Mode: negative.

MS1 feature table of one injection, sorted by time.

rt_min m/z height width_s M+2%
10.51 216.821 1.3e1 16 -
10.51 186.887 9.1e0 8 -
10.53 299.781 1.5e1 12 -
10.53 124.962 7.1e0 9 -
10.54 429.792 2.4e1 7 -
10.54 198.892 1.4e1 8 -
10.54 136.891 8.5e0 7 -
10.56 100.931 2.5e1 9 -
10.56 505.704 1.0e1 8 -
10.56 192.923 7.1e0 7 -
10.58 429.783 2.8e1 13 -
10.58 242.854 2.3e1 7 -
10.59 102.930 3.1e1 50 -
10.59 143.893 2.6e1 14 -
10.59 238.861 1.5e1 6 -
10.59 562.686 1.2e1 12 -
10.61 307.772 2.4e1 6 -
10.61 220.825 2.1e1 11 -
10.61 300.781 2.1e1 7 -
10.61 218.820 1.7e1 6 -
10.61 201.887 1.5e1 7 -
10.61 237.867 1.5e1 7 -
10.61 530.687 1.2e1 9 -
10.63 240.858 3.4e1 11 -
10.63 322.752 2.1e1 11 -
10.63 418.961 1.3e1 16 -
10.63 345.853 7.1e0 8 -
10.65 100.928 2.3e1 11 -
10.65 529.698 1.7e1 10 -
10.65 189.884 1.1e1 6 -
10.65 174.898 9.1e0 10 -
10.66 236.865 1.2e1 6 -
10.68 146.891 3.3e1 9 -
10.68 187.886 1.4e1 6 -
10.68 538.692 1.3e1 11 -
10.71 308.771 2.9e1 11 -
10.71 148.897 2.4e1 7 -
10.71 305.773 2.3e1 22 -
10.71 344.841 2.3e1 10 -
10.73 204.881 1.8e1 18 -
10.73 187.880 1.5e1 11 -
10.73 274.797 1.0e1 8 -
10.73 112.983 1.0e1 12 -
10.73 317.749 1.0e1 12 -
10.75 143.892 3.0e1 7 -
10.75 261.811 1.7e1 13 -
10.75 258.817 1.6e1 17 -
10.75 180.933 1.4e1 9 -
10.76 174.856 2.9e1 22 -
10.76 307.775 2.4e1 10 -
10.76 102.960 1.3e1 8 -
10.76 219.819 1.2e1 5 -
10.76 245.802 9.1e0 5 -
10.76 175.858 8.1e0 10 -
10.80 270.852 2.9e1 9 -
10.80 429.794 2.6e1 7 -
10.80 319.740 1.3e1 9 -
10.82 190.884 2.0e1 7 -
10.82 237.868 1.3e1 21 -
10.82 174.894 1.0e1 6 -
10.82 222.819 8.9e0 5 -
10.82 220.849 8.4e0 10 -
10.83 246.850 2.6e1 9 -
10.83 236.857 2.0e1 9 -
10.83 243.849 1.9e1 11 -
10.83 296.785 1.5e1 10 -
10.83 242.807 1.3e1 9 -
10.83 134.891 6.1e0 11 -
10.85 492.747 1.6e1 9 -
10.85 366.727 1.3e1 8 -
10.87 566.695 1.4e1 12 -
10.87 104.926 1.3e1 10 -
10.88 322.745 2.4e1 9 -
10.88 240.861 2.4e1 10 -
10.88 238.868 1.2e1 9 -
10.90 529.673 1.6e1 10 -
10.90 189.844 9.1e0 17 -
10.90 758.511 6.2e0 5 -
10.92 143.892 2.6e1 24 -
10.92 217.819 1.1e1 18 -
10.92 165.893 1.0e1 15 -
10.92 362.739 9.7e0 7 -
10.93 304.776 3.3e1 8 -
10.93 100.927 2.6e1 10 -
10.93 206.868 2.2e1 10 -
10.93 301.780 1.4e1 7 -
10.95 192.881 1.2e1 7 -
10.95 309.771 9.2e0 4 -
10.95 504.700 9.1e0 11 -
10.99 316.850 1.9e1 10 -
11.00 265.137 1.4e1 8 -
11.00 636.577 1.2e1 6 -
11.02 344.843 3.3e1 24 -
11.02 342.846 2.7e1 11 -
11.02 166.886 2.0e1 17 -
11.02 112.983 6.1e0 6 -
11.04 190.882 2.9e1 28 -
11.04 533.717 1.0e1 9 -
11.04 192.919 7.1e0 6 -
11.05 117.923 2.1e1 44 -
11.07 262.813 2.9e1 11 -
11.07 308.766 2.3e1 11 -
11.07 187.886 1.1e1 7 -
11.09 270.855 2.9e1 30 -
11.09 187.880 1.2e1 8 -
11.09 208.866 8.6e0 12 -
11.10 176.884 1.1e1 7 -
11.10 192.886 1.1e1 9 -
11.12 305.773 2.2e1 24 -
11.12 562.693 1.0e1 12 -
11.12 526.665 1.0e1 9 -
11.14 401.791 1.8e1 10 -
11.16 146.890 3.5e1 9 -
11.16 222.822 1.5e1 10 -
11.16 188.883 1.3e1 7 -
11.16 239.861 1.2e1 11 -
11.16 214.827 1.1e1 9 -
11.16 192.925 9.1e0 12 -
11.17 429.786 2.8e1 26 -
11.17 217.813 1.1e1 8 -
11.19 306.775 2.7e1 14 -
11.19 258.818 1.8e1 10 -
11.19 250.861 1.1e1 12 -
11.19 180.934 8.1e0 5 -
11.21 144.889 3.4e1 7 -
11.21 244.846 2.6e1 17 -
11.21 101.964 2.4e1 21 -
11.21 142.891 2.1e1 19 -
11.21 265.137 1.9e1 10 -
11.21 218.827 1.8e1 6 -
11.21 401.800 1.6e1 7 -
11.21 264.812 1.6e1 8 -
11.22 240.858 3.2e1 15 -
11.22 176.853 2.2e1 17 -
11.22 102.964 1.7e1 6 -
11.22 219.820 1.1e1 8 -
11.22 271.863 1.0e1 11 -
11.24 308.778 1.7e1 8 -
11.24 307.773 1.5e1 7 -
11.24 261.817 1.3e1 10 -
11.24 123.966 1.1e1 31 -
11.26 390.786 1.8e1 8 -
11.27 174.893 1.7e1 6 -
11.27 254.834 1.0e1 15 -
11.29 418.781 1.7e1 16 -
11.31 265.142 2.0e1 13 -
11.31 206.868 1.5e1 10 -
11.31 101.930 1.0e1 10 -
11.33 100.930 3.6e1 78 -
11.33 218.821 1.8e1 9 -
11.34 148.896 2.0e1 46 -
11.34 401.793 1.5e1 7 -
11.34 238.861 1.5e1 18 -
11.34 134.887 1.0e1 9 -
11.36 143.888 2.7e1 5 -
11.36 527.699 1.5e1 10 -
11.36 158.931 1.0e1 16 -
11.38 240.859 2.8e1 10 -
11.38 188.883 1.7e1 13 -
11.38 299.778 1.2e1 11 -
11.38 420.773 1.0e1 8 -
11.39 102.964 1.8e1 10 -
11.39 118.923 1.6e1 16 -
11.41 176.852 1.9e1 19 -
11.43 140.895 2.3e1 88 -
11.43 490.758 1.7e1 13 -
11.43 308.770 1.4e1 7 -
11.44 143.892 2.5e1 35 -
11.44 245.805 1.2e1 8 -
11.46 260.813 2.0e1 21 -
11.46 243.855 1.1e1 8 -
11.46 342.782 9.1e0 10 -
11.48 262.808 2.2e1 7 -
11.48 319.746 1.9e1 10 -
11.48 173.883 7.1e0 6 -
11.50 485.257 1.5e1 5 -
11.50 192.882 1.0e1 19 -
11.50 180.939 7.1e0 7 -
11.51 102.960 1.8e1 5 -
11.51 214.825 1.2e1 8 -
11.51 379.789 6.1e0 13 -
11.53 248.929 9.1e0 6 -
11.53 297.135 8.1e0 9 -
11.53 234.810 8.1e0 10 -
11.55 240.856 2.7e1 12 -
11.55 146.924 1.8e1 7 -
11.55 112.982 1.1e1 12 -
11.55 171.878 1.0e1 9 -
11.55 136.886 8.1e0 6 -
11.56 174.857 3.5e1 52 -
11.56 244.852 1.7e1 10 -
11.56 476.711 1.4e1 10 -
11.56 101.932 7.4e0 12 -
11.56 182.929 7.1e0 12 -
11.56 690.573 5.1e0 9 -
11.56 172.858 4.1e0 12 -
11.58 430.788 1.5e1 9 -
11.58 261.812 1.3e1 8 -
11.58 188.887 1.3e1 13 -
11.60 137.004 2.3e1 21 -
11.60 123.967 1.4e1 9 -
11.60 248.853 7.3e0 8 -
11.61 163.886 1.5e1 9 -
11.63 270.856 2.4e1 14 -
11.63 262.811 2.1e1 6 -
11.63 306.778 1.7e1 5 -
11.63 181.886 8.1e0 10 -
11.65 319.741 1.3e1 6 -
11.65 475.800 8.1e0 9 -
11.67 204.879 1.9e1 15 -
11.67 220.819 1.7e1 8 -
11.67 337.196 1.6e1 6 -
11.67 318.744 1.6e1 16 -
11.67 356.724 9.7e0 6 -
11.68 305.772 1.8e1 10 -
11.68 183.011 8.1e0 19 -
11.68 764.514 7.1e0 9 -
11.70 242.898 9.1e0 6 -
11.72 187.883 1.7e1 6 -
11.72 136.882 1.1e1 9 -
11.72 712.607 6.1e0 5 -
11.73 270.859 3.1e1 11 -
11.73 308.768 2.1e1 9 -
11.73 266.137 1.7e1 10 -
11.73 190.886 1.6e1 6 -
11.73 102.962 1.4e1 6 -
11.75 117.923 2.6e1 41 -
11.75 214.823 1.0e1 10 -
11.77 262.805 2.1e1 18 -
11.77 145.895 1.8e1 16 -
11.77 243.849 1.7e1 12 -
11.77 486.743 7.4e0 12 -
11.78 314.849 1.1e1 5 -
11.78 234.864 8.1e0 10 -
11.78 474.684 7.1e0 6 -
11.80 429.791 2.6e1 14 -
11.80 302.778 2.1e1 9 -
11.80 163.882 1.5e1 5 -
11.80 245.811 1.2e1 12 -
11.82 644.647 7.1e0 10 -
11.82 562.714 6.1e0 9 -
11.84 220.824 2.2e1 12 -
11.84 368.779 1.0e1 9 -
11.85 201.883 2.3e1 6 -
11.85 112.981 1.1e1 9 -
11.85 837.448 6.1e0 7 -
11.87 246.846 2.0e1 7 -
11.87 259.808 1.3e1 8 -
11.87 199.846 9.1e0 10 -
11.87 312.779 7.8e0 9 -
11.87 786.629 6.1e0 7 -
11.89 265.142 3.1e1 7 -
11.89 647.560 6.1e0 17 -
11.90 418.782 2.3e1 16 -
11.90 261.808 1.6e1 14 -
11.90 123.964 1.2e1 7 -
11.90 182.929 9.1e0 14 -
11.90 118.890 8.1e0 8 -
11.92 316.858 1.2e1 22 -
11.92 488.783 1.1e1 8 -
11.92 319.735 7.1e0 12 -
11.94 531.720 1.6e1 9 -
11.94 338.849 1.0e1 9 -
11.94 187.884 9.1e0 7 -
11.94 326.749 4.1e0 8 -
11.95 144.892 3.2e1 7 -
11.95 146.921 1.6e1 26 -
11.95 390.785 1.0e1 6 -
11.95 488.722 9.1e0 8 -
11.95 330.822 8.1e0 8 -
11.97 362.717 1.3e1 8 -
11.97 182.862 6.1e0 10 -
11.97 419.783 6.1e0 7 -
11.99 308.779 1.4e1 7 -
11.99 592.584 1.0e1 8 -
12.01 176.852 1.9e1 16 -
12.01 305.774 1.5e1 12 -
12.01 297.141 1.3e1 15 -
12.02 188.879 1.4e1 14 -
12.02 457.780 1.3e1 12 -
12.02 178.941 5.7e0 8 -
12.02 746.545 5.1e0 8 -
12.04 204.881 1.4e1 6 -
12.04 198.887 1.4e1 15 -
12.04 237.860 8.1e0 14 -
12.04 638.701 6.1e0 8 -
12.06 401.792 1.5e1 14 -
12.06 222.818 1.3e1 17 -
12.07 242.851 2.5e1 8 -
12.07 270.851 2.3e1 15 -
12.07 143.894 2.2e1 4 -
12.07 262.812 2.2e1 12 -
12.07 134.889 1.1e1 24 -
12.07 527.716 1.1e1 8 -
12.07 180.939 1.0e1 13 -
12.07 136.882 8.1e0 8 -
12.09 201.885 2.0e1 21 -
12.11 259.816 1.7e1 7 -
12.11 256.822 1.4e1 10 -
12.11 494.743 1.2e1 10 -
12.11 208.866 1.2e1 10 -
12.11 101.932 7.9e0 8 -
12.12 304.772 2.2e1 21 -
12.12 112.982 1.2e1 10 -
12.12 199.840 7.1e0 8 -
12.12 271.848 4.5e0 7 -
12.14 158.932 1.2e1 15 -
12.14 530.679 8.1e0 11 -
12.16 182.925 6.1e0 10 -
12.16 538.691 5.3e0 9 -
12.18 340.849 2.9e1 20 -
12.18 240.853 2.5e1 12 -
12.18 320.743 1.7e1 15 -
12.18 102.964 1.1e1 7 -
12.18 214.819 1.1e1 8 -
12.19 148.901 1.9e1 10 -
12.19 206.871 1.5e1 7 -
12.19 722.554 7.1e0 12 -
12.21 102.931 3.4e1 98 -
12.21 246.844 2.1e1 8 -
12.23 306.770 2.0e1 7 -
12.23 163.887 1.2e1 10 -
12.24 270.852 2.9e1 5 -
12.24 137.003 1.9e1 11 -
12.24 264.819 1.4e1 8 -
12.24 145.892 1.3e1 4 -
12.24 496.705 1.2e1 10 -
12.24 113.919 5.1e0 7 -
12.28 540.717 1.1e1 9 -
12.28 430.788 9.1e0 10 -
12.28 649.607 8.1e0 7 -
12.30 708.581 8.1e0 4 -
12.31 198.886 1.7e1 22 -
12.31 308.767 1.6e1 9 -
12.31 102.959 1.2e1 10 -
12.33 322.738 1.2e1 10 -
12.33 566.703 1.2e1 8 -
12.33 138.886 4.3e0 13 -
12.35 137.004 1.5e1 7 -
12.35 192.884 1.3e1 12 -
12.35 144.919 1.1e1 10 -
12.35 317.743 7.2e0 8 -
12.35 632.661 7.1e0 12 -
12.36 270.859 2.1e1 8 -
12.36 346.831 1.5e1 6 -
12.36 101.934 8.1e0 9 -
12.38 429.791 2.3e1 22 -
12.38 258.822 1.5e1 8 -
12.38 496.714 1.3e1 8 -
12.38 264.810 1.2e1 8 -
12.38 475.782 9.1e0 8 -
12.40 187.880 1.3e1 15 -
12.40 123.965 1.1e1 10 -
12.40 243.853 1.1e1 5 -
12.40 265.138 8.1e0 11 -
12.40 192.847 4.1e0 10 -
12.41 176.852 2.3e1 42 -
12.41 218.822 1.6e1 12 -
12.41 348.826 6.8e0 8 -
12.41 127.919 4.1e0 7 -
12.45 340.851 2.3e1 10 -
12.45 343.838 9.1e0 12 -
12.46 322.793 5.1e0 11 -
12.48 342.845 2.6e1 11 -
12.48 201.885 1.9e1 27 -
12.48 318.741 1.2e1 7 -
12.48 166.885 1.1e1 6 -
12.48 239.860 7.1e0 4 -
12.50 533.697 1.6e1 15 -
12.50 160.930 1.2e1 24 -
12.52 142.892 1.1e1 5 -
12.52 180.934 1.1e1 13 -
12.52 311.153 8.1e0 6 -
12.52 217.823 7.1e0 7 -
12.53 117.924 2.4e1 25 -
12.53 492.768 1.3e1 11 -
12.53 309.779 5.9e0 8 -
12.53 642.613 5.1e0 9 -
12.55 144.888 2.6e1 13 -
12.55 319.737 1.1e1 15 -
12.57 340.846 2.9e1 12 -
12.57 174.857 2.7e1 24 -
12.57 102.958 1.9e1 8 -
12.57 198.892 1.5e1 12 -
12.57 158.935 9.1e0 15 -
12.57 321.737 9.1e0 9 -
12.57 629.609 6.1e0 10 -
12.58 167.966 1.2e1 7 -
12.58 114.930 1.1e1 24 -
12.58 636.665 9.1e0 7 -
12.60 142.887 1.8e1 7 -
12.60 312.745 7.1e0 7 -
12.62 243.853 1.6e1 10 -
12.62 187.884 1.0e1 5 -
12.62 123.963 7.1e0 15 -
12.63 318.760 1.5e1 6 -
12.63 522.675 7.1e0 8 -
12.65 488.770 2.2e1 8 -
12.65 248.849 1.2e1 5 -
12.65 301.772 8.1e0 11 -
